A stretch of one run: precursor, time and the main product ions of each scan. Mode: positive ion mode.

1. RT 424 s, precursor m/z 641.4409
{"peaks": [[117.0939, 4], [175.1396, 2], [283.2652, 2], [641.4366, 100]]}

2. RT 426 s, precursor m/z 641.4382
{"peaks": [[117.0946, 5], [175.1322, 1], [641.4387, 100]]}

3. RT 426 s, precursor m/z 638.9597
{"peaks": [[117.0962, 100], [157.1095, 31], [175.1371, 57], [371.2424, 26]]}

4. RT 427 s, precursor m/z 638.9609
{"peaks": [[117.0958, 100], [175.1364, 86], [186.1285, 35], [233.1734, 54], [621.4163, 26]]}

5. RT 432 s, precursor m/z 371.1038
{"peaks": [[73.0540, 23], [91.0634, 12], [149.0482, 12], [167.0600, 18], [225.0473, 6], [267.0041, 19], [268.9836, 19], [281.0532, 11], [283.0346, 14], [285.0128, 100], [286.0136, 24], [287.0122, 14], [299.0646, 42], [300.0660, 9], [301.0621, 9], [303.0242, 13], [355.0724, 9], [368.4268, 9]]}

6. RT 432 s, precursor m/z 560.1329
{"peaks": [[73.0528, 6], [223.0671, 9], [225.0635, 15], [226.0598, 4], [227.0459, 10], [287.0138, 6], [300.0655, 8], [301.0660, 12], [302.0674, 5], [355.0706, 8], [356.0743, 6], [357.0666, 14], [358.0704, 14], [359.0696, 9], [374.1000, 4], [560.1350, 100]]}

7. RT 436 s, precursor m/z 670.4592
{"peaks": [[117.0952, 3], [157.1091, 1], [175.1405, 1], [233.1762, 1], [667.4485, 1], [667.7971, 2], [668.1265, 2], [670.4591, 100]]}

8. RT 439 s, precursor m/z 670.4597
{"peaks": [[99.0845, 1], [117.0966, 4], [175.1389, 2], [233.1801, 1], [313.2085, 1], [355.0734, 1], [389.2536, 2], [429.2791, 1], [667.4556, 1], [667.7825, 3], [668.1498, 1], [668.4582, 2], [670.4584, 100]]}

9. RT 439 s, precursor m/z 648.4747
{"peaks": [[108.0907, 41], [115.0808, 52], [117.0964, 100], [147.1199, 32], [157.1254, 38], [175.1358, 78], [233.1819, 26], [251.1814, 22], [347.1782, 83], [348.1777, 23], [441.2933, 73]]}

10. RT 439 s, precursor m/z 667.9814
{"peaks": [[115.0805, 29], [117.0961, 100], [157.1094, 19], [175.1363, 41], [176.1395, 20], [186.1301, 22], [233.1769, 27], [313.2077, 30], [355.0706, 25], [552.3309, 18], [563.3736, 18]]}

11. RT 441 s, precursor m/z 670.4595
{"peaks": [[117.0950, 4], [175.1389, 3], [233.1803, 5], [667.4448, 4], [667.7932, 14], [670.4577, 100]]}

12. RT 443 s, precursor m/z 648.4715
{"peaks": [[117.0956, 97], [175.1340, 58], [233.1749, 55], [291.1158, 50], [347.1786, 98], [441.2916, 100]]}

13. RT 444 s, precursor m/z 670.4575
{"peaks": [[117.0969, 7], [355.0718, 5], [667.4601, 10], [667.8033, 15], [668.1220, 17], [668.4644, 6], [670.4581, 100]]}

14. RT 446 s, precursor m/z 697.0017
{"peaks": [[117.0952, 87], [175.1368, 91], [186.1277, 26], [215.1477, 22], [233.1766, 100], [389.2486, 18], [447.2982, 18]]}

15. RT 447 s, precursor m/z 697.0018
{"peaks": [[99.0871, 17], [117.0953, 100], [157.1079, 17], [175.1365, 71], [176.1409, 28], [186.1255, 25], [233.1803, 48], [234.1794, 12], [255.1593, 13], [313.2052, 14], [371.2401, 19], [447.3016, 15], [487.3227, 14], [545.3696, 14], [563.3804, 14]]}

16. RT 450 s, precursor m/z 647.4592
{"peaks": [[117.0956, 2], [147.1205, 6], [189.1691, 4], [291.1135, 5], [347.1808, 9], [348.1852, 3], [403.2375, 3], [441.2939, 13], [442.2982, 6], [591.3926, 4], [647.4589, 100]]}

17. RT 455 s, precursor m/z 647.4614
{"peaks": [[147.1219, 7], [291.1165, 3], [347.1791, 10], [348.1805, 3], [385.2237, 2], [403.2403, 2], [441.2905, 11], [442.2987, 4], [591.3992, 3], [647.4605, 100]]}

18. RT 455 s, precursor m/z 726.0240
{"peaks": [[81.0368, 33], [117.0959, 100], [175.1374, 85], [186.1267, 42], [233.1775, 89], [291.2183, 25], [685.4313, 83]]}

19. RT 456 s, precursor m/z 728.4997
{"peaks": [[87.0495, 1], [99.0856, 1], [117.0956, 4], [157.1042, 1], [175.1357, 5], [186.1260, 1], [215.1499, 1], [233.1779, 2], [313.2001, 1], [389.2556, 1], [487.3260, 1], [621.4171, 1], [685.4367, 1], [686.4366, 1], [728.5003, 100]]}

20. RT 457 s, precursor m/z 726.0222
{"peaks": [[99.0847, 17], [117.0954, 96], [175.1376, 100], [176.1370, 18], [186.1272, 25], [215.1458, 19], [233.1781, 47], [291.2175, 16], [313.2036, 15], [389.2482, 11], [447.2889, 17], [487.3262, 14], [685.4373, 26], [686.4354, 14]]}

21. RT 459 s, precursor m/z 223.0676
{"peaks": [[73.0543, 5], [151.0227, 8], [169.0402, 7], [189.0255, 6], [191.0038, 34], [207.0356, 50], [208.0391, 5], [209.0147, 100], [210.0173, 12], [211.0144, 7]]}

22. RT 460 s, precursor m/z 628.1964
{"peaks": [[73.0530, 10], [223.0671, 58], [224.0677, 12], [225.0465, 22], [267.0025, 9], [281.0542, 11], [285.0126, 40], [286.0124, 8], [297.0852, 8], [299.0640, 54], [300.0652, 14], [355.0723, 100], [356.0732, 33], [357.0704, 21], [359.0314, 23], [360.0309, 9], [371.1041, 23], [429.0912, 10]]}

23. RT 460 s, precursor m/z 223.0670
{"peaks": [[191.0048, 58], [207.0348, 53], [209.0157, 100], [210.0122, 17], [211.0109, 14]]}

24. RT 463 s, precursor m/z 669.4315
{"peaks": [[87.0493, 11], [117.0967, 3], [227.1304, 4], [397.2272, 3], [646.4297, 6], [647.4312, 2], [667.4509, 4], [667.7990, 6], [669.4326, 100]]}

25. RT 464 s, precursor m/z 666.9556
{"peaks": [[87.0497, 100], [117.0963, 34], [203.1308, 20], [495.2654, 23], [497.2885, 20], [622.0292, 23], [646.4302, 47], [646.9296, 21], [663.4602, 21]]}

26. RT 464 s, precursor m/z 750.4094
{"peaks": [[117.0962, 7], [175.1345, 5], [709.3807, 100], [710.3854, 43], [711.3792, 45], [712.3868, 18]]}

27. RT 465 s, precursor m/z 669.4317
{"peaks": [[87.0497, 5], [117.0944, 6], [227.1300, 3], [622.0215, 3], [646.4346, 3], [667.4685, 6], [667.8091, 5], [669.4343, 100]]}

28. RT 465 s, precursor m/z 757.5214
{"peaks": [[117.0956, 6], [175.1362, 5], [186.1291, 4], [233.1782, 4], [244.1711, 1], [291.2162, 2], [563.3778, 1], [713.3861, 2], [757.5195, 100]]}

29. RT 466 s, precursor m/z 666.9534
{"peaks": [[87.0507, 100], [117.0944, 40], [157.1246, 51], [203.1328, 44], [311.2939, 37], [495.2676, 49], [497.2843, 38], [622.0362, 54], [646.4308, 77], [663.4497, 38], [665.4252, 37]]}

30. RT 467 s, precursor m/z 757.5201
{"peaks": [[117.0957, 5], [118.1014, 1], [175.1369, 5], [186.1280, 2], [215.1493, 1], [233.1814, 2], [244.1683, 1], [291.2204, 1], [313.2056, 1], [389.2547, 1], [429.2859, 1], [519.2666, 1], [603.4089, 1], [713.3876, 1], [757.5198, 100]]}

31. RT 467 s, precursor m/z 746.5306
{"peaks": [[99.0838, 6], [115.0801, 10], [117.0953, 100], [119.0907, 6], [175.1362, 62], [177.0944, 7], [186.1276, 9], [233.1784, 34], [291.2166, 20], [313.2012, 8], [389.2530, 15], [429.2894, 8], [487.3336, 6], [505.3401, 7], [621.4195, 6], [709.3799, 92], [710.3881, 22], [744.8376, 9]]}

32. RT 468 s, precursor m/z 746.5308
{"peaks": [[99.0845, 10], [115.0823, 13], [117.0959, 100], [119.0889, 16], [157.1044, 9], [175.1371, 47], [176.1393, 11], [186.1268, 12], [215.1472, 12], [233.1787, 36], [255.1603, 14], [291.2156, 13], [313.1961, 10], [371.2443, 12], [389.2536, 22], [429.2869, 11], [709.3826, 86], [710.3873, 24]]}

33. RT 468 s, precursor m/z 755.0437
{"peaks": [[99.0844, 12], [115.0798, 12], [117.0962, 82], [175.1353, 64], [186.1287, 34], [215.1482, 15], [233.1794, 37], [255.1628, 10], [291.2198, 13], [313.2024, 14], [371.2383, 14], [389.2557, 13], [429.2804, 12], [447.3038, 10], [679.4631, 10], [710.3839, 57], [711.3804, 100], [712.3890, 59]]}

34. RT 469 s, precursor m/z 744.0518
{"peaks": [[81.0412, 6], [99.0838, 7], [115.0796, 16], [117.0958, 100], [118.1020, 11], [119.0896, 22], [175.1372, 57], [186.1277, 14], [233.1782, 29], [234.1778, 7], [291.2206, 7], [313.2024, 7], [389.2491, 9], [447.2951, 10], [505.3377, 11], [545.3647, 8], [603.4150, 7], [679.4576, 8]]}

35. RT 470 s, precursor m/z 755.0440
{"peaks": [[115.0831, 9], [117.0959, 63], [157.1114, 9], [175.1383, 55], [186.1270, 30], [233.1766, 38], [284.8174, 8], [291.2185, 18], [313.2010, 15], [389.2479, 14], [447.3047, 13], [563.3829, 13], [621.4245, 12], [710.3816, 52], [711.3817, 100], [712.3847, 64], [737.4980, 8]]}

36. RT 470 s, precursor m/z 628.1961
{"peaks": [[157.1264, 11], [223.0668, 70], [224.0682, 10], [225.0453, 19], [281.0526, 13], [285.0120, 32], [297.0853, 9], [299.0640, 58], [300.0661, 11], [341.0175, 11], [355.0713, 100], [356.0723, 27], [357.0684, 22], [359.0306, 23], [360.0316, 10], [371.1042, 20], [430.0968, 8], [625.0367, 12]]}

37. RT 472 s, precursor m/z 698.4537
{"peaks": [[87.0506, 10], [203.1272, 3], [675.4579, 5], [675.9522, 5], [676.4569, 2], [698.4537, 100]]}

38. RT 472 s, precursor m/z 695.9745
{"peaks": [[87.0501, 100], [200.1227, 12], [203.1328, 19], [675.4521, 25], [675.9504, 17], [694.4583, 12]]}

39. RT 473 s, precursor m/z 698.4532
{"peaks": [[87.0501, 8], [341.2059, 2], [355.0709, 2], [675.4479, 3], [675.9518, 3], [698.4534, 100]]}

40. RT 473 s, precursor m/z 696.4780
{"peaks": [[87.0495, 100], [145.0892, 22], [175.1384, 22], [203.1277, 21], [675.4538, 34], [675.9479, 40], [693.4760, 20], [694.4454, 21]]}

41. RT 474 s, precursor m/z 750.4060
{"peaks": [[117.0969, 9], [175.1359, 7], [233.1773, 7], [709.3815, 100], [710.3836, 43], [711.3816, 51], [712.3842, 15], [713.3932, 4], [747.4971, 5]]}

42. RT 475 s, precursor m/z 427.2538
{"peaks": [[164.9896, 24], [179.0038, 32], [180.9847, 38], [195.0003, 50], [196.9803, 24], [197.0159, 100], [198.0157, 16], [198.9967, 49], [210.9927, 19], [213.0097, 81], [214.9895, 49], [217.0027, 15], [229.0039, 70], [232.9995, 16], [247.0166, 27], [265.0760, 40], [281.0715, 41], [427.2541, 86]]}

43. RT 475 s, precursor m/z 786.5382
{"peaks": [[117.0971, 7], [175.1390, 6], [186.1238, 3], [783.8674, 3], [786.5430, 100]]}

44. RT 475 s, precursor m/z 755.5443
{"peaks": [[115.0787, 8], [175.1357, 7], [711.3824, 100], [712.3853, 52], [713.3799, 16]]}

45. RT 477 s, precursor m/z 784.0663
{"peaks": [[115.0807, 30], [117.0964, 90], [157.1239, 29], [175.1381, 100], [186.1265, 54], [215.1510, 26], [233.1766, 58], [291.2103, 22], [389.2575, 34], [447.3116, 22], [505.3347, 29], [784.0599, 22]]}

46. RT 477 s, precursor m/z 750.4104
{"peaks": [[709.3810, 100], [710.3845, 42], [711.3796, 52], [712.3850, 23], [748.4867, 5]]}

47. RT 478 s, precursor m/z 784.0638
{"peaks": [[87.0504, 17], [117.0956, 100], [175.1362, 92], [186.1277, 60], [233.1777, 45], [244.1683, 16], [255.1573, 16], [273.1835, 20], [291.2198, 31], [371.2392, 16], [389.2554, 21], [447.2834, 18], [487.3261, 19]]}

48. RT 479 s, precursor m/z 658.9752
{"peaks": [[99.0850, 77], [115.0790, 42], [157.1250, 100], [206.1398, 36], [429.2793, 36]]}

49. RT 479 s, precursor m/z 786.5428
{"peaks": [[87.0498, 1], [99.0885, 1], [115.0790, 1], [117.0953, 8], [157.1079, 1], [175.1386, 5], [186.1275, 3], [215.1474, 1], [233.1788, 3], [291.2140, 1], [313.2025, 1], [331.2112, 1], [371.2388, 1], [389.2543, 1], [447.2962, 1], [563.3780, 1], [603.4221, 1], [786.5432, 100]]}

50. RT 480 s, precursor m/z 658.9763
{"peaks": [[87.0485, 31], [157.1267, 100], [177.1256, 45], [206.1445, 31]]}

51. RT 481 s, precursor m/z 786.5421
{"peaks": [[81.0375, 1], [87.0497, 1], [117.0953, 7], [157.1069, 1], [175.1371, 4], [186.1278, 2], [215.1449, 1], [233.1774, 2], [255.1652, 1], [291.2194, 1], [313.2030, 1], [371.2461, 1], [389.2574, 1], [447.2962, 1], [563.3731, 1], [679.4669, 1], [786.5429, 100]]}

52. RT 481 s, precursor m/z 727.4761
{"peaks": [[87.0499, 11], [117.0954, 3], [203.1312, 6], [649.4149, 3], [704.4879, 3], [705.4786, 3], [727.4753, 100]]}

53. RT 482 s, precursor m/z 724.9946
{"peaks": [[87.0489, 100], [117.0956, 23], [203.1348, 50], [704.4783, 39], [705.4711, 24]]}

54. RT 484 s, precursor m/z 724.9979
{"peaks": [[87.0501, 100], [685.4395, 65], [704.4823, 54], [704.9744, 44]]}

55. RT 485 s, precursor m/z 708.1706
{"peaks": [[167.0608, 16], [223.0664, 33], [224.0673, 21], [225.0610, 28], [285.0125, 15], [299.0674, 22], [300.0652, 19], [301.0655, 26], [355.0726, 32], [356.0739, 44], [357.0706, 65], [358.0724, 38], [360.0342, 17], [361.0273, 34], [362.0262, 20], [373.0995, 23], [374.0953, 16], [708.1721, 100]]}

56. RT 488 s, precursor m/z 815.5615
{"peaks": [[117.0962, 7], [175.1384, 7], [186.1290, 3], [291.2169, 2], [815.5654, 100]]}

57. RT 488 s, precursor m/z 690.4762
{"peaks": [[157.1272, 6], [190.9023, 4], [215.1655, 3], [371.2449, 2], [686.8068, 7], [687.1354, 18], [687.4721, 17], [687.8168, 3], [688.1570, 4], [690.4739, 100]]}

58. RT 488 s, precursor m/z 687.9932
{"peaks": [[117.0945, 22], [157.1272, 100], [175.1359, 24], [190.9055, 33], [355.0674, 44], [371.1078, 36], [429.0878, 26], [429.2762, 30], [685.4371, 32], [686.1173, 35], [686.4557, 54]]}

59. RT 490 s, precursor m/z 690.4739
{"peaks": [[99.0857, 2], [157.1275, 5], [190.9096, 4], [411.2847, 2], [686.8135, 4], [687.1460, 10], [687.4719, 7], [687.8032, 3], [688.1294, 2], [690.4741, 100]]}

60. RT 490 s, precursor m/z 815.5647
{"peaks": [[99.0851, 2], [117.0951, 9], [157.1070, 1], [175.1364, 4], [186.1272, 6], [215.1494, 2], [233.1786, 6], [447.2928, 2], [813.5701, 1], [815.5649, 100]]}

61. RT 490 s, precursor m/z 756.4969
{"peaks": [[87.0501, 8], [200.1297, 4], [203.1323, 4], [712.3826, 4], [756.4964, 100]]}

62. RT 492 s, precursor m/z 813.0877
{"peaks": [[81.0366, 28], [115.0802, 20], [117.0973, 100], [157.1060, 33], [175.1379, 81], [186.1285, 41], [215.1517, 28], [233.1786, 49], [244.1737, 23], [291.2181, 20], [313.1918, 17], [389.2526, 37], [447.2964, 20], [737.4941, 19], [813.0854, 19]]}

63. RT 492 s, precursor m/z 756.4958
{"peaks": [[87.0455, 8], [533.3227, 5], [756.4968, 100]]}

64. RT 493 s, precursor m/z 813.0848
{"peaks": [[117.0947, 100], [159.1445, 21], [175.1365, 52], [215.1451, 28], [233.1788, 61], [291.2178, 33]]}

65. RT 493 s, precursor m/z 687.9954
{"peaks": [[157.1273, 100], [175.1369, 46], [190.9076, 74], [686.1309, 61]]}

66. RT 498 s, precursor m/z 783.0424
{"peaks": [[87.0490, 100], [203.1321, 60]]}

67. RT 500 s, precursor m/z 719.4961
{"peaks": [[99.0860, 3], [115.0823, 2], [157.1251, 2], [284.8300, 3], [719.4959, 100]]}

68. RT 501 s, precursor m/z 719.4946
{"peaks": [[157.1272, 6], [495.2695, 3], [551.3275, 5], [607.3973, 3], [608.3968, 4], [663.4526, 3], [719.4949, 100]]}

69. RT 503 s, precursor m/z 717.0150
{"peaks": [[157.1279, 100]]}

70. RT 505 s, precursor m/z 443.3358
{"peaks": [[352.6808, 41], [353.1839, 23], [353.6802, 32], [354.1735, 9], [399.2333, 10], [443.3363, 100]]}

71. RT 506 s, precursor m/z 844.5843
{"peaks": [[117.0950, 5], [175.1343, 4], [186.1261, 4], [215.1531, 4], [844.5824, 100]]}

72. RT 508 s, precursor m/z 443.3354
{"peaks": [[191.1488, 8], [248.0846, 5], [264.1060, 6], [324.6523, 5], [352.6822, 57], [353.1824, 39], [353.6796, 38], [354.1817, 18], [399.2314, 7], [443.3334, 100]]}

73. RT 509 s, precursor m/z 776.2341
{"peaks": [[223.0676, 43], [225.0472, 11], [281.0532, 12], [285.0125, 22], [297.0854, 17], [299.0646, 46], [300.0645, 10], [355.0719, 100], [356.0723, 35], [357.0697, 18], [359.0308, 32], [360.0276, 12], [371.1034, 40], [372.1031, 14], [373.0953, 10], [429.0883, 20], [430.0919, 9], [445.1227, 9]]}

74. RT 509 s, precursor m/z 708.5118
{"peaks": [[439.2068, 10], [495.2674, 43], [496.2739, 7], [551.3311, 83], [552.3297, 34], [607.3939, 90], [608.3914, 36], [609.4038, 7], [663.4540, 100], [664.3849, 5], [664.4567, 49], [665.4564, 9], [704.9901, 8], [705.4636, 14], [705.8143, 8], [706.1530, 93], [706.4883, 71], [706.8224, 45]]}

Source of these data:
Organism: Staphylococcus aureus
Acquired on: maXis
Preparation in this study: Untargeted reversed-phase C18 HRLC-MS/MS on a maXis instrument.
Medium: CA-MHB
Method: RP-C18 untargeted HRLC-MS/MS, maXis
Title: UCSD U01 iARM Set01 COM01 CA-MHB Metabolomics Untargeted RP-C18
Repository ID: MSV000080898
